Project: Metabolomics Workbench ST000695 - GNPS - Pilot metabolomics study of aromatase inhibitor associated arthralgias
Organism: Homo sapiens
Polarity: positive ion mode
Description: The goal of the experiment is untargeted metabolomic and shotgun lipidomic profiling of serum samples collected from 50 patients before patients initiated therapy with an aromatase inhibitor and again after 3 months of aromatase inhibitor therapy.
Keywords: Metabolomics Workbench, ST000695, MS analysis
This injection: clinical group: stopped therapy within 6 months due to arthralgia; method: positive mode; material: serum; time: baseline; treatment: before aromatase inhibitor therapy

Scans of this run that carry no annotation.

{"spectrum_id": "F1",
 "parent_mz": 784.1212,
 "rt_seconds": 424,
 "peak_mz": [124.999,184.073,185.075,761.587,762.592,763.586],
 "intensity": [0.029,1.000,0.041,0.064,0.050,0.024]}

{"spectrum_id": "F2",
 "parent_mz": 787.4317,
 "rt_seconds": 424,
 "peak_mz": [86.098,125.000,184.073,184.962,185.076,524.369,525.372,785.076],
 "intensity": [0.034,0.070,1.000,0.023,0.317,0.022,0.029,0.127]}

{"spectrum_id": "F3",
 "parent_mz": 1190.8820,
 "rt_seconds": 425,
 "peak_mz": [184.074,749.503,774.604,786.599,787.602,808.577,809.585,810.598,811.598,1190.889],
 "intensity": [0.092,0.053,0.062,1.000,0.393,0.758,0.361,0.214,0.045,0.408]}

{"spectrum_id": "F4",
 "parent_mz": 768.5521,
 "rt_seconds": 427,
 "peak_mz": [184.073,341.305,627.533,768.561],
 "intensity": [0.080,0.102,1.000,0.762]}

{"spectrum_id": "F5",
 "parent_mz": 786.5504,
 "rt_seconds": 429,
 "peak_mz": [86.098,125.000,184.073,184.850,184.962,185.067,185.168,524.370,603.533,784.076],
 "intensity": [0.047,0.100,1.000,0.053,0.072,0.073,0.047,0.100,0.038,0.312]}

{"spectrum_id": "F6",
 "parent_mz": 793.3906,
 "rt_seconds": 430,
 "peak_mz": [184.073,610.555,652.536,734.530,758.568,759.580,774.604,782.571,786.599,787.597],
 "intensity": [0.849,0.107,0.404,0.255,0.398,0.077,0.078,0.744,1.000,0.149]}

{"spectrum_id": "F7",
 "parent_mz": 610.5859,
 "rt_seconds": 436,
 "peak_mz": [59.063,264.268,283.265,313.264,337.270,338.280,534.526,575.495,593.514,610.585],
 "intensity": [0.176,0.015,0.038,0.025,0.017,0.017,0.023,0.153,0.027,1.000]}

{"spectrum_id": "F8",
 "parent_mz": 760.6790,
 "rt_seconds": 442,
 "peak_mz": [125.000,184.073,185.076,742.627,758.188],
 "intensity": [0.036,1.000,0.285,0.088,0.056]}

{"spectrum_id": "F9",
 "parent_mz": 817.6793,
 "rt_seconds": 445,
 "peak_mz": [184.073,759.633,817.674],
 "intensity": [0.292,1.000,0.871]}

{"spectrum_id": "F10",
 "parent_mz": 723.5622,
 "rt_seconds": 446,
 "peak_mz": [580.538,581.537,582.542,723.564],
 "intensity": [0.208,0.210,1.000,0.758]}

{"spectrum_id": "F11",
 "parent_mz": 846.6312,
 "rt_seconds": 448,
 "peak_mz": [184.073,788.615],
 "intensity": [0.135,1.000]}

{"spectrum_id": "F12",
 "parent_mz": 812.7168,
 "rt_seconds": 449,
 "peak_mz": [125.000,184.073,185.076,794.659,810.043],
 "intensity": [0.040,1.000,0.248,0.090,0.087]}

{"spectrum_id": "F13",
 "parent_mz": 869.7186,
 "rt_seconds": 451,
 "peak_mz": [184.073,811.667,869.717],
 "intensity": [0.148,1.000,0.101]}

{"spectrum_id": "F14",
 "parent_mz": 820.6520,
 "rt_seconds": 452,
 "peak_mz": [184.073,762.599],
 "intensity": [0.245,1.000]}

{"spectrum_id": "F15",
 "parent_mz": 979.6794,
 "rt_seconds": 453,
 "peak_mz": [184.073,785.651,979.675],
 "intensity": [0.108,1.000,0.192]}

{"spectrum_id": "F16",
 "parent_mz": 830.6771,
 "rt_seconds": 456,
 "peak_mz": [184.074,772.616],
 "intensity": [0.130,1.000]}

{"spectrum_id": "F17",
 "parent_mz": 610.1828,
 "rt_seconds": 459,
 "peak_mz": [221.084,267.000,281.052,313.274,337.273,339.289,355.071,400.986,575.502,610.182],
 "intensity": [0.069,0.054,0.077,0.159,0.127,0.051,0.444,0.051,0.320,1.000]}

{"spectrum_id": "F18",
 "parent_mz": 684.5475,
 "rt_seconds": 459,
 "peak_mz": [339.291,385.280,411.312,537.500,555.329,649.502,649.530,667.452,667.474,667.526],
 "intensity": [1.000,0.142,0.189,0.133,0.160,0.226,0.353,0.148,0.153,0.358]}

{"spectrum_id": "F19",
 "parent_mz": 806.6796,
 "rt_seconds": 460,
 "peak_mz": [184.073,185.077,623.503,665.589,747.496,748.574,748.608,801.690,803.994,806.678],
 "intensity": [0.449,0.038,0.051,0.058,0.050,0.032,0.056,0.013,0.018,1.000]}

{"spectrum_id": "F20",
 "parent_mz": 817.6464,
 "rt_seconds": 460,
 "peak_mz": [184.073,185.076,186.077,758.527,758.585,759.572,759.634,817.639],
 "intensity": [0.144,0.029,0.013,0.008,0.015,0.214,0.071,1.000]}

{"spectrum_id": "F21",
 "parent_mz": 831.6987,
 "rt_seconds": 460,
 "peak_mz": [184.073,773.648,831.693],
 "intensity": [0.351,0.952,1.000]}

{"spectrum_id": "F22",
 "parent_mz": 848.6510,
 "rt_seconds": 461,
 "peak_mz": [184.073,789.615,790.618,848.652],
 "intensity": [0.124,0.023,0.177,1.000]}

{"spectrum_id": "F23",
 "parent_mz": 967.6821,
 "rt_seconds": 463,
 "peak_mz": [184.074,773.650,967.680],
 "intensity": [0.120,1.000,0.209]}

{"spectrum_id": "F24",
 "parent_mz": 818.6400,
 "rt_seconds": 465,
 "peak_mz": [184.073,759.530,760.577,783.649],
 "intensity": [0.148,0.116,1.000,0.024]}

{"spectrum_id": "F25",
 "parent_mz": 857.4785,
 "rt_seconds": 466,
 "peak_mz": [184.073,195.036,799.662,857.480],
 "intensity": [0.210,0.229,1.000,0.404]}

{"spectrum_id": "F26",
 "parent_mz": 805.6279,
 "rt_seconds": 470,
 "peak_mz": [184.074,385.273,386.276,421.329,664.569,746.607,747.606,788.659,800.676,805.638],
 "intensity": [0.150,0.046,0.058,0.034,0.028,0.027,0.157,0.031,0.045,1.000]}

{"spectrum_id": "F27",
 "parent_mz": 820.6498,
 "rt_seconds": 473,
 "peak_mz": [184.073,761.528,761.561,762.597,791.106,820.638],
 "intensity": [0.133,0.014,0.027,0.577,0.019,1.000]}

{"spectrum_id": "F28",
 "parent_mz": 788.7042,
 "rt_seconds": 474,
 "peak_mz": [125.000,184.074,185.077,770.655,786.134],
 "intensity": [0.028,1.000,0.247,0.085,0.044]}

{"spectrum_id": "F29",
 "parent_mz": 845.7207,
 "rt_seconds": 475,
 "peak_mz": [184.073,787.588,787.664,845.717],
 "intensity": [0.167,0.021,1.000,0.127]}

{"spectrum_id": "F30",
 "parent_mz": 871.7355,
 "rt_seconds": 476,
 "peak_mz": [184.073,813.681,871.732],
 "intensity": [0.152,1.000,0.135]}

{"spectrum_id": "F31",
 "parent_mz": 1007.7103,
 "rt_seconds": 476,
 "peak_mz": [184.073,813.681,1007.708],
 "intensity": [0.116,1.000,0.205]}

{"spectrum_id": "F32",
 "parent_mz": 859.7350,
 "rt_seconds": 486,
 "peak_mz": [184.073,801.678,859.725],
 "intensity": [0.156,1.000,0.173]}

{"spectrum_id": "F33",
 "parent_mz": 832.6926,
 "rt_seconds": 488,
 "peak_mz": [184.076,630.621,649.507,649.534,773.504,773.637,774.638,803.121,814.684,827.666],
 "intensity": [0.193,0.031,0.057,0.029,0.057,0.046,1.000,0.035,0.029,0.054]}

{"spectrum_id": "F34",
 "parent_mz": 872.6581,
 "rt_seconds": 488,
 "peak_mz": [184.074,813.576,813.685,814.685],
 "intensity": [0.132,0.061,0.063,1.000]}

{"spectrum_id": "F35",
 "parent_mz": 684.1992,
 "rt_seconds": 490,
 "peak_mz": [207.032,221.084,281.055,295.102,341.018,355.070,359.024,400.980,429.089,684.202],
 "intensity": [0.016,0.040,0.026,0.014,0.135,0.109,0.020,0.014,0.237,1.000]}

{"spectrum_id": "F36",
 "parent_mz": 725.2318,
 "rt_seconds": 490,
 "peak_mz": [59.064,427.015,621.025,643.521,666.484,725.225],
 "intensity": [0.181,0.256,0.171,0.430,0.035,1.000]}

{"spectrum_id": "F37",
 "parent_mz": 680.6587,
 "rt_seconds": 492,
 "peak_mz": [59.063,439.205,495.261,551.328,607.390,663.451,680.650],
 "intensity": [0.193,0.047,0.241,0.248,0.329,1.000,0.347]}

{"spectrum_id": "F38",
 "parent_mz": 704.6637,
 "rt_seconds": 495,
 "peak_mz": [59.063,184.072,185.076,313.273,628.600,628.620,646.612,687.475,702.398,704.665],
 "intensity": [0.072,0.105,0.014,0.006,0.027,0.014,0.011,0.006,0.006,1.000]}

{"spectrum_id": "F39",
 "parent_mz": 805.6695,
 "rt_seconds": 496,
 "peak_mz": [184.072,185.076,186.078,747.602,750.573,764.575,787.669,801.683,802.690,803.134],
 "intensity": [1.000,0.350,0.330,0.094,0.202,0.110,0.438,0.454,0.111,0.165]}

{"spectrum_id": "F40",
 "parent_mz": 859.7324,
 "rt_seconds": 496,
 "peak_mz": [184.072,801.681,859.731],
 "intensity": [0.154,1.000,0.144]}

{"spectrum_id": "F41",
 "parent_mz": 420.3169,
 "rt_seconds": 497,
 "peak_mz": [162.944,185.077,217.035,325.032,329.160,355.086,361.226,403.229,411.317,420.317],
 "intensity": [0.163,0.094,0.089,0.093,0.101,0.146,0.147,0.324,0.292,1.000]}

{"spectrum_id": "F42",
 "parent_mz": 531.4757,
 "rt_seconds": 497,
 "peak_mz": [107.048,149.061,167.069,195.040,219.174,237.088,419.353,471.065,475.409,531.472],
 "intensity": [0.175,0.424,0.136,0.113,0.143,0.149,1.000,0.210,0.880,0.502]}

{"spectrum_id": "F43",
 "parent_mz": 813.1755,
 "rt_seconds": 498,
 "peak_mz": [184.073,632.629,640.601,764.597,765.595,794.692,795.693,801.679,802.685,813.175],
 "intensity": [1.000,0.044,0.062,0.108,0.073,0.059,0.036,0.353,0.286,0.157]}

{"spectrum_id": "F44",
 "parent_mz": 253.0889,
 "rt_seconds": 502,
 "peak_mz": [59.063,88.937,114.954,116.968,134.979,152.989,195.036,253.088],
 "intensity": [0.449,0.027,0.022,0.557,0.055,0.023,1.000,0.120]}

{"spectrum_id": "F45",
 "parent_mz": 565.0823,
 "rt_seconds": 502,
 "peak_mz": [116.968,195.037,268.946,310.999,329.004,353.047,371.055,565.083],
 "intensity": [0.023,0.254,0.039,0.065,0.130,0.022,1.000,0.059]}

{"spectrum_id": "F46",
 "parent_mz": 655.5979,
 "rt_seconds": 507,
 "peak_mz": [59.062,355.278,494.424,550.498,550.508,592.595,620.520,620.578,637.603,637.637],
 "intensity": [0.641,0.383,0.323,0.341,0.204,0.318,0.289,0.217,0.440,1.000]}

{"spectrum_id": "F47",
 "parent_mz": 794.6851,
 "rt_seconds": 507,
 "peak_mz": [184.072,264.267,444.355,497.379,614.619,616.631,632.636,632.664,735.533,794.679],
 "intensity": [0.125,0.120,0.016,0.017,0.046,0.034,0.030,0.015,0.021,1.000]}

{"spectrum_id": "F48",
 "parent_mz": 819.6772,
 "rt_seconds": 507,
 "peak_mz": [184.073,185.075,186.076,654.607,760.578,761.585,764.594,778.612,801.689,815.692],
 "intensity": [0.817,0.266,0.269,0.104,0.070,1.000,0.089,0.149,0.500,0.334]}

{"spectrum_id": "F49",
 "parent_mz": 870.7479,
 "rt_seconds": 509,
 "peak_mz": [184.074,632.631,778.600,794.689,811.481,812.609,812.692,812.723,837.677,870.743],
 "intensity": [0.065,0.037,0.022,0.109,0.020,0.328,0.032,0.019,0.023,1.000]}

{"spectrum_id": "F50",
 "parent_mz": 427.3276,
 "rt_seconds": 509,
 "peak_mz": [162.940,162.953,232.991,264.264,324.329,418.322,418.337,427.333],
 "intensity": [0.057,0.009,0.150,0.090,0.053,0.214,0.046,1.000]}

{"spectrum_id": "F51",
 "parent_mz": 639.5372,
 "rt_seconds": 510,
 "peak_mz": [59.063,195.035,283.261,284.273,340.289,510.188,604.531,622.304,639.546],
 "intensity": [0.187,0.036,0.065,0.043,0.178,0.087,0.248,0.401,1.000]}

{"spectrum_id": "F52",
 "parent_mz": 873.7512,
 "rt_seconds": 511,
 "peak_mz": [184.073,815.698,873.749],
 "intensity": [0.148,1.000,0.133]}

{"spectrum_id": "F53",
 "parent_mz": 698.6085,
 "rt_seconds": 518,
 "peak_mz": [243.213,295.227,369.351,662.629,663.571,680.661,680.685,681.525,681.620,698.617],
 "intensity": [0.042,0.057,1.000,0.037,0.107,0.095,0.037,0.045,0.030,0.743]}

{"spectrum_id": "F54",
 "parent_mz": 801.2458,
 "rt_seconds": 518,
 "peak_mz": [59.063,124.998,184.075,195.034,219.176,783.691,801.247],
 "intensity": [0.090,0.012,0.477,0.035,0.021,0.042,1.000]}

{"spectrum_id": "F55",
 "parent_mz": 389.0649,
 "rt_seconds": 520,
 "peak_mz": [116.968,134.978,195.036,371.054,389.066],
 "intensity": [0.240,0.035,1.000,0.206,0.075]}

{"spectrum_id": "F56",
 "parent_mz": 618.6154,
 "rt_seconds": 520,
 "peak_mz": [250.252,252.267,264.266,278.285,282.281,296.289,588.581,600.609,618.613],
 "intensity": [0.013,0.009,0.188,0.245,0.027,0.052,0.026,0.137,1.000]}

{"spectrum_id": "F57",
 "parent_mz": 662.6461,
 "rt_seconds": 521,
 "peak_mz": [266.283,278.283,296.292,614.625,626.596,626.619,644.630,662.647],
 "intensity": [0.031,0.340,0.049,0.023,0.024,0.086,1.000,0.234]}

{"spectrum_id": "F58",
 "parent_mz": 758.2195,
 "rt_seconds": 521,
 "peak_mz": [184.074,281.050,295.104,299.061,341.021,355.073,415.029,429.086,503.109,758.220],
 "intensity": [0.088,0.120,0.026,0.027,0.063,0.092,0.029,0.099,0.139,1.000]}

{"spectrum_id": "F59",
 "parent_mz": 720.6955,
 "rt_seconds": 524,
 "peak_mz": [59.062,184.075,579.532,626.611,644.628,720.695],
 "intensity": [0.086,0.022,0.142,0.012,0.037,1.000]}

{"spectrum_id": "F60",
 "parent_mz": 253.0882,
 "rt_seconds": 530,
 "peak_mz": [59.063,88.938,116.968,134.979,195.037],
 "intensity": [0.415,0.023,0.618,0.052,1.000]}

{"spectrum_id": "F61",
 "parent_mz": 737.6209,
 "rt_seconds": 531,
 "peak_mz": [59.063,178.997,432.282,620.625,632.624,638.635,684.544,702.557,720.593,737.613],
 "intensity": [0.069,0.024,0.013,0.121,0.041,0.138,0.020,0.014,0.069,1.000]}

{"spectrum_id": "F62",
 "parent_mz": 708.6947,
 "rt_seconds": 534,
 "peak_mz": [59.063,409.330,411.346,463.378,491.407,519.439,547.472,632.631,706.411,708.695],
 "intensity": [0.101,0.010,0.081,0.011,0.084,0.086,0.016,0.038,0.011,1.000]}

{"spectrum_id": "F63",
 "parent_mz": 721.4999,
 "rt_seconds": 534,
 "peak_mz": [59.062,184.073,370.352,520.439,580.535,661.619,676.665,704.543,704.582,721.505],
 "intensity": [0.081,0.014,0.020,0.023,0.159,0.020,0.047,0.014,0.020,1.000]}

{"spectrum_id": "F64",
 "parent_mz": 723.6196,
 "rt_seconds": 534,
 "peak_mz": [59.062,335.227,369.350,579.384,580.350,580.378,682.366,688.484,706.506,723.620],
 "intensity": [0.098,0.033,0.025,0.051,0.021,0.025,0.060,0.020,0.793,1.000]}

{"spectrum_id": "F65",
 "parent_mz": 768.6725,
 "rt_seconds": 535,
 "peak_mz": [184.071,310.309,361.270,467.366,495.407,509.412,579.536,627.526,633.640,768.670],
 "intensity": [0.445,0.168,0.134,0.387,0.656,0.169,0.456,0.324,0.120,1.000]}

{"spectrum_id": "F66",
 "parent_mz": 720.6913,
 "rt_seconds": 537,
 "peak_mz": [59.064,184.074,369.348,423.347,561.495,579.529,672.608,672.632,703.504,720.694],
 "intensity": [0.101,0.208,0.113,0.063,0.063,0.861,0.208,0.474,0.057,1.000]}

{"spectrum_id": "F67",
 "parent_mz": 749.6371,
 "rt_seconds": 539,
 "peak_mz": [264.268,282.279,614.623,632.630,650.643],
 "intensity": [0.195,0.031,0.085,1.000,0.325]}

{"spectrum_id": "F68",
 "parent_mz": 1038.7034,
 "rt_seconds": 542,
 "peak_mz": [184.073,195.036,371.052,389.064,844.671,844.699,844.731,985.751,1021.846,1038.711],
 "intensity": [0.056,0.485,0.641,1.000,0.120,0.057,0.091,0.072,0.025,0.098]}

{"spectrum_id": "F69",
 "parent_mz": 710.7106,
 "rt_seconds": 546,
 "peak_mz": [59.063,278.285,279.287,629.640,634.649,647.652,652.661,665.658,669.231,710.709],
 "intensity": [0.106,0.022,0.014,0.011,0.013,0.109,0.025,0.039,0.008,1.000]}

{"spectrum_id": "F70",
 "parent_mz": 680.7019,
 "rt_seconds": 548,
 "peak_mz": [59.063,367.335,369.350,495.266,551.330,607.393,645.573,662.652,663.453,680.705],
 "intensity": [0.041,0.031,0.251,0.295,0.181,0.271,0.064,0.042,1.000,0.356]}

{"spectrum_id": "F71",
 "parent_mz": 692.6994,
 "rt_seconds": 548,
 "peak_mz": [59.064,135.123,234.195,347.175,348.189,404.227,404.239,634.627,674.686,692.703],
 "intensity": [0.093,0.008,0.022,0.054,0.122,0.044,0.015,0.073,0.170,1.000]}

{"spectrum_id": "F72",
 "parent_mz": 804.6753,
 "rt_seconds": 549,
 "peak_mz": [184.073,493.422,495.443,573.499,575.498,621.486,745.465,746.557,787.633,804.677],
 "intensity": [0.117,0.050,0.055,0.022,0.028,0.029,0.029,0.017,0.016,1.000]}

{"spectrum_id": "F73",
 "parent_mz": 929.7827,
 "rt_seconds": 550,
 "peak_mz": [59.062,735.562,735.586,864.580,870.631,870.652,871.667,871.704,894.620,929.779],
 "intensity": [0.041,0.023,0.022,0.044,0.057,0.042,0.025,0.090,0.038,1.000]}

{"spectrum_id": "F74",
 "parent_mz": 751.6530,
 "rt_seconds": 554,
 "peak_mz": [59.063,634.639,646.653,652.650,652.670,709.370,710.385,734.591,751.654],
 "intensity": [0.141,0.007,0.006,0.017,0.007,0.011,0.169,0.007,1.000]}

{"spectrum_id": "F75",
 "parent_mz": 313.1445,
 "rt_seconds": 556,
 "peak_mz": [91.055,149.022,205.084,205.101,239.065,313.144],
 "intensity": [0.508,1.000,0.321,0.049,0.027,0.122]}

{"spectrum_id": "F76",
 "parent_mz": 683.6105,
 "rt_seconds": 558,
 "peak_mz": [161.132,243.209,248.245,367.336,368.341,369.351,370.353,648.576,680.610,680.640],
 "intensity": [0.041,0.043,0.037,0.171,0.206,0.637,1.000,0.393,0.109,0.047]}

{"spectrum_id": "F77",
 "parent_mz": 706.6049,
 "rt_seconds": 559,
 "peak_mz": [233.227,243.213,303.235,367.338,369.352,647.543,654.591,671.577,689.684,706.604],
 "intensity": [0.054,0.059,0.043,0.381,1.000,0.055,0.042,0.521,0.043,0.406]}

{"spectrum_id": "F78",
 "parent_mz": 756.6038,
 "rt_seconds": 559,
 "peak_mz": [184.070,184.080,337.241,355.250,397.288,416.309,696.584,714.590,714.625,756.601],
 "intensity": [0.015,0.010,0.152,0.064,0.023,0.018,0.278,0.010,0.013,1.000]}

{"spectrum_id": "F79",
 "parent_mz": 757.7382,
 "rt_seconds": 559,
 "peak_mz": [83.087,100.112,184.075,337.240,338.248,355.259,398.291,697.592,755.299,757.739],
 "intensity": [0.022,0.298,0.032,0.033,0.038,0.032,0.016,0.154,0.024,1.000]}

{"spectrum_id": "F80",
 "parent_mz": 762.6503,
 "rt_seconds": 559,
 "peak_mz": [463.379,465.391,491.407,519.439,545.455,573.486,601.517,680.616,745.642,762.656],
 "intensity": [0.045,0.342,0.125,0.171,0.228,0.118,0.044,0.199,0.044,1.000]}

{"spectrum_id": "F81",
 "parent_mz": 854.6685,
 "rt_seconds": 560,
 "peak_mz": [116.969,134.978,184.075,195.036,196.040,197.041,794.571,837.645],
 "intensity": [0.050,0.023,0.069,1.000,0.262,0.058,0.058,0.036]}

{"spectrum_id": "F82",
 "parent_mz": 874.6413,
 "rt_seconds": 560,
 "peak_mz": [195.035,217.017,577.478,601.515,680.620,857.712,874.645],
 "intensity": [0.044,0.435,0.030,0.031,0.992,0.028,1.000]}

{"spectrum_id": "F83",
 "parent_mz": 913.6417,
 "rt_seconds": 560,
 "peak_mz": [195.036,576.514,589.490,592.497,600.502,616.494,680.612,878.707,896.743,913.652],
 "intensity": [1.000,0.128,0.136,0.143,0.151,0.133,0.244,0.127,0.300,0.850]}

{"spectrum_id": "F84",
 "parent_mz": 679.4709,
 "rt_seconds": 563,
 "peak_mz": [264.268,265.271,292.299,293.302,362.359,642.637,643.643,644.638,660.661,661.666],
 "intensity": [0.184,0.104,0.082,0.056,0.040,0.052,0.251,0.394,0.108,1.000]}

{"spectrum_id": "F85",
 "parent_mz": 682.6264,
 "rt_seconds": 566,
 "peak_mz": [360.350,367.335,369.352,370.353,371.359,385.346,640.629,664.676,664.704,682.624],
 "intensity": [0.021,0.168,0.149,0.049,0.021,0.037,0.066,0.045,0.032,1.000]}

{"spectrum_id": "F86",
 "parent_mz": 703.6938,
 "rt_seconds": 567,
 "peak_mz": [125.005,184.075,685.615,701.320,703.686],
 "intensity": [0.017,0.307,0.041,0.041,1.000]}

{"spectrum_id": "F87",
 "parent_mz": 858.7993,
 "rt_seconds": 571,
 "peak_mz": [195.036,547.471,549.486,573.484,575.502,599.502,601.518,613.481,823.674,841.686],
 "intensity": [0.028,1.000,0.362,0.052,0.140,0.029,0.032,0.043,0.035,0.258]}

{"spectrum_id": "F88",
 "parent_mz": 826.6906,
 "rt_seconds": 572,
 "peak_mz": [262.252,481.426,505.424,507.439,522.524,528.523,744.616,808.745,809.661,826.683],
 "intensity": [0.030,0.029,0.034,0.045,0.051,0.028,0.123,0.305,0.053,1.000]}

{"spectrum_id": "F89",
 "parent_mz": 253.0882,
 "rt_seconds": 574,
 "peak_mz": [59.063,88.938,114.952,116.969,134.977,152.989,195.036,253.090],
 "intensity": [0.429,0.021,0.023,0.649,0.048,0.022,1.000,0.131]}

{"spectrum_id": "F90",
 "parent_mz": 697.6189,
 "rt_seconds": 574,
 "peak_mz": [59.063,697.618],
 "intensity": [0.121,1.000]}

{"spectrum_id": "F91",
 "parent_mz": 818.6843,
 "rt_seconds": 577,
 "peak_mz": [59.063,184.074,195.039,520.442,600.508,759.553,760.579,801.647,801.684,801.738],
 "intensity": [0.082,0.249,0.081,0.060,0.117,0.073,1.000,0.075,0.097,0.075]}

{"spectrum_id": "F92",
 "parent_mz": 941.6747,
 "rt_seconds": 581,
 "peak_mz": [116.967,195.036,596.465,604.524,621.491,622.471,622.499,646.478,924.587,941.674],
 "intensity": [0.063,1.000,0.045,0.055,0.106,0.056,0.056,0.071,0.045,0.761]}

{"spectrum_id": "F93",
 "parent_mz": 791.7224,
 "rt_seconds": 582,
 "peak_mz": [492.411,493.425,494.428,496.443,518.427,520.442,546.458,574.490,602.520,774.666],
 "intensity": [0.377,0.605,1.000,0.600,0.569,0.532,0.629,0.985,0.371,0.467]}

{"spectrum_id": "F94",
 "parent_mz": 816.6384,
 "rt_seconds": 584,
 "peak_mz": [517.425,519.440,521.456,543.441,545.456,571.471,573.487,599.502,781.668,799.679],
 "intensity": [0.255,1.000,0.453,0.084,0.213,0.162,0.147,0.862,0.066,0.443]}

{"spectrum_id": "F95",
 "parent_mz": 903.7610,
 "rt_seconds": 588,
 "peak_mz": [597.783,604.540,745.651,821.656,843.603,885.852,886.853,898.690,898.717,903.762],
 "intensity": [0.032,0.080,0.048,0.481,0.038,0.039,0.052,0.026,0.059,1.000]}

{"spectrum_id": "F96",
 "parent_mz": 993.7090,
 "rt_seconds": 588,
 "peak_mz": [116.969,195.036,647.487,647.512,648.503,672.491,799.660,848.659,976.713,993.716],
 "intensity": [0.033,0.631,0.023,0.029,0.061,0.018,0.043,0.022,0.023,1.000]}

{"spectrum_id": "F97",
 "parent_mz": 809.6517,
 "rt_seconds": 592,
 "peak_mz": [59.063,184.073,493.420,495.438,519.437,521.452,547.471,549.480,575.496,809.661],
 "intensity": [0.068,0.029,0.066,0.066,0.043,0.062,0.079,0.036,0.082,1.000]}

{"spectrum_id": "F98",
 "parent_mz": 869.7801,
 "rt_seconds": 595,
 "peak_mz": [548.473,571.471,572.474,573.486,574.490,575.501,576.504,596.474,598.489,852.713],
 "intensity": [0.258,0.366,0.682,0.456,0.910,0.272,0.536,0.443,0.527,1.000]}

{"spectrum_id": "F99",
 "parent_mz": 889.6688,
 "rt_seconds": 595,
 "peak_mz": [574.487,575.502,576.508,577.516,601.518,602.520,603.536,604.536,872.738,889.660],
 "intensity": [0.026,0.054,0.099,0.018,0.171,0.391,0.032,0.056,0.048,1.000]}

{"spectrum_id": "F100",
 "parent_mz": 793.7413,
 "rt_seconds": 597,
 "peak_mz": [494.428,495.440,496.444,519.440,520.444,522.459,547.471,548.475,575.502,576.506],
 "intensity": [0.310,0.605,1.000,0.444,0.858,0.282,0.268,0.616,0.346,0.945]}

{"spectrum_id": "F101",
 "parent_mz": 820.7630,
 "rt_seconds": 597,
 "peak_mz": [520.443,521.450,522.459,523.462,547.464,549.478,574.490,575.494,602.521,603.524],
 "intensity": [0.553,0.834,0.995,1.000,0.414,0.356,0.329,0.487,0.485,0.770]}

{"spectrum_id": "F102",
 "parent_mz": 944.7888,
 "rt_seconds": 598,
 "peak_mz": [269.226,337.274,597.485,599.502,623.502,625.518,645.484,647.501,649.515,927.741],
 "intensity": [0.044,0.120,0.133,1.000,0.768,0.126,0.056,0.495,0.090,0.378]}

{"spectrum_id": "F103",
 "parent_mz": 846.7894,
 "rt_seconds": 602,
 "peak_mz": [547.468,548.475,549.480,550.490,551.494,573.481,575.494,600.506,601.510,829.718],
 "intensity": [0.503,0.897,1.000,0.367,0.391,0.292,0.354,0.561,0.777,0.746]}

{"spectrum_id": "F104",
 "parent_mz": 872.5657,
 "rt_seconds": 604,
 "peak_mz": [573.484,574.489,575.495,576.505,577.508,598.489,599.494,600.504,601.508,855.732],
 "intensity": [0.415,0.937,1.000,0.642,0.574,0.503,0.644,0.366,0.383,0.826]}

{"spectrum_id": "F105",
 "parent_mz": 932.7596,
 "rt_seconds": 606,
 "peak_mz": [587.502,611.498,628.600,635.494,647.501,850.680,850.714,914.831,925.722,932.770],
 "intensity": [0.148,0.038,0.028,0.032,0.024,0.042,0.025,0.120,0.033,1.000]}

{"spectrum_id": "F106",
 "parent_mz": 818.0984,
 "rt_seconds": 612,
 "peak_mz": [184.073,185.073,186.076,252.273,518.529,520.513,759.572,782.695,799.719,800.771],
 "intensity": [0.655,0.153,0.077,0.112,1.000,0.144,0.078,0.158,0.119,0.597]}

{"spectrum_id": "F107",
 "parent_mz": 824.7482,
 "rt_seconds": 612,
 "peak_mz": [524.469,525.476,526.477,549.475,550.481,551.486,577.507,578.511,579.514,824.749],
 "intensity": [0.093,0.111,0.076,0.085,0.107,0.087,0.063,0.098,0.070,1.000]}

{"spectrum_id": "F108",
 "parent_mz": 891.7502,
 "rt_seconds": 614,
 "peak_mz": [575.490,576.510,577.522,578.522,579.529,580.538,603.538,604.538,618.524,874.761],
 "intensity": [0.114,0.365,0.541,1.000,0.409,0.834,0.245,0.595,0.072,0.432]}

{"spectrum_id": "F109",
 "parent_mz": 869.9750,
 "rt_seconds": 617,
 "peak_mz": [227.171,523.479,570.562,572.554,572.590,573.477,595.514,811.581,811.632,811.681],
 "intensity": [0.635,0.642,0.671,0.504,0.672,0.504,0.514,0.600,0.800,1.000]}

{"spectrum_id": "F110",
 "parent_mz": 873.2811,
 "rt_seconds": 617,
 "peak_mz": [263.237,573.487,575.501,576.507,577.518,599.502,600.509,601.518,855.743,856.745],
 "intensity": [0.036,0.360,1.000,0.118,0.252,0.836,0.082,0.213,0.275,0.043]}

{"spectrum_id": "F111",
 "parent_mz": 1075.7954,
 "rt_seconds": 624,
 "peak_mz": [116.966,195.036,880.754,881.743,1075.783],
 "intensity": [0.044,0.972,0.065,0.344,1.000]}

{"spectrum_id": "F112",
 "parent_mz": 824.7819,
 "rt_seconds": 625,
 "peak_mz": [523.472,524.476,525.478,549.487,550.491,551.496,553.507,577.518,578.521,579.527],
 "intensity": [0.303,0.737,0.699,0.227,0.859,1.000,0.153,0.132,0.523,0.743]}

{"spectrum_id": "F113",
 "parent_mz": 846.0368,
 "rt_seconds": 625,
 "peak_mz": [184.070,547.470,549.488,551.460,552.488,552.516,575.499,600.508,787.592,828.800],
 "intensity": [0.369,0.425,0.496,0.213,0.213,0.284,0.218,1.000,0.424,0.261]}

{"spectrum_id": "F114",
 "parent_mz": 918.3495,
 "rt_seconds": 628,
 "peak_mz": [612.885,613.890,614.897,918.348],
 "intensity": [0.181,1.000,0.171,0.742]}

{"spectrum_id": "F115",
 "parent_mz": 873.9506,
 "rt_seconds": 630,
 "peak_mz": [563.501,575.500,576.507,577.517,589.517,599.504,600.507,601.515,603.528,856.742],
 "intensity": [0.302,1.000,0.790,0.850,0.253,0.298,0.630,0.594,0.298,0.393]}

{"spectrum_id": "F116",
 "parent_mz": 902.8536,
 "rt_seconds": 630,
 "peak_mz": [600.505,601.514,602.521,603.525,604.536,605.540,628.536,629.540,867.766,885.779],
 "intensity": [0.172,0.474,0.899,1.000,0.668,0.718,0.080,0.105,0.062,0.443]}

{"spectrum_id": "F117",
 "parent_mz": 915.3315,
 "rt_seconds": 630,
 "peak_mz": [602.524,603.528,605.547,609.864,610.872,611.879,612.884,613.889,896.873,915.332],
 "intensity": [0.015,0.017,0.015,0.027,0.354,0.379,0.237,0.088,0.026,1.000]}

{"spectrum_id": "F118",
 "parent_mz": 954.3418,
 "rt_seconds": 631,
 "peak_mz": [604.527,605.537,606.546,632.563,653.529,656.559,760.586,936.842,936.872,954.336],
 "intensity": [0.156,0.334,0.098,0.120,0.199,0.085,0.208,0.175,0.131,1.000]}
